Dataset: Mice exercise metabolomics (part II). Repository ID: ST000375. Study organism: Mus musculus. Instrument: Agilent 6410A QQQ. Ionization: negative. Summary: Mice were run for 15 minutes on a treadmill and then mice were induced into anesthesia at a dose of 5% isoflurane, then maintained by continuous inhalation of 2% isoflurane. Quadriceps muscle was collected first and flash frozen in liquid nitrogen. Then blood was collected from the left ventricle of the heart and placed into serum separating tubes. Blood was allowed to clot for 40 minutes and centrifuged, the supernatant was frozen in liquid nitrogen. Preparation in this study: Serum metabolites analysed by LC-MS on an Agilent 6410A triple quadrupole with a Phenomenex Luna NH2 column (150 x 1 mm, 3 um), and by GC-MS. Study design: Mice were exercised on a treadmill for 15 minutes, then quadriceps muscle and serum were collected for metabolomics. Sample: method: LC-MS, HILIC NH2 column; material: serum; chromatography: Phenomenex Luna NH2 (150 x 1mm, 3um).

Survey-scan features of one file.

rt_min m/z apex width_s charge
12.61 390.132 7.0e2 17 -
12.63 195.033 1.3e3 8 -
12.65 347.094 1.1e3 21 -
12.66 339.038 1.5e3 14 -
12.66 176.983 1.1e3 35 -
12.66 268.901 8.5e2 18 -
12.68 292.893 1.0e3 17 -
12.68 364.893 8.5e2 8 -
12.68 201.805 8.5e2 43 -
12.68 261.132 7.1e2 28 -
12.70 529.289 7.4e2 51 -
12.71 312.911 1.2e3 10 -
12.71 136.891 1.0e3 20 -
12.71 304.063 9.4e2 14 -
12.73 177.032 7.6e2 10 -
12.75 257.821 1.9e3 96 -
12.75 263.059 1.2e3 19 -
12.75 433.297 9.0e2 12 -
12.76 288.068 1.0e3 18 -
12.78 489.278 1.2e3 11 -
12.78 347.090 9.9e2 12 -
12.78 366.886 7.4e2 23 -
12.78 174.059 7.2e2 13 -
12.80 221.844 9.9e2 48 -
12.80 433.290 9.2e2 6 -
12.80 259.818 7.0e2 25 -
12.81 253.021 7.3e2 6 -
12.81 332.915 7.2e2 21 -
12.83 193.054 1.4e3 8 -
12.83 208.070 1.2e3 13 -
12.83 461.276 8.9e2 12 -
12.83 470.256 8.5e2 83 -
12.85 134.867 1.8e3 44 -
12.86 331.107 9.6e2 29 -
12.88 258.921 1.6e3 7 -
12.88 329.094 8.9e2 30 -
12.88 341.032 8.4e2 20 -
12.90 198.958 8.7e2 16 -
12.90 192.071 8.7e2 76 -
12.90 252.980 7.9e2 17 -
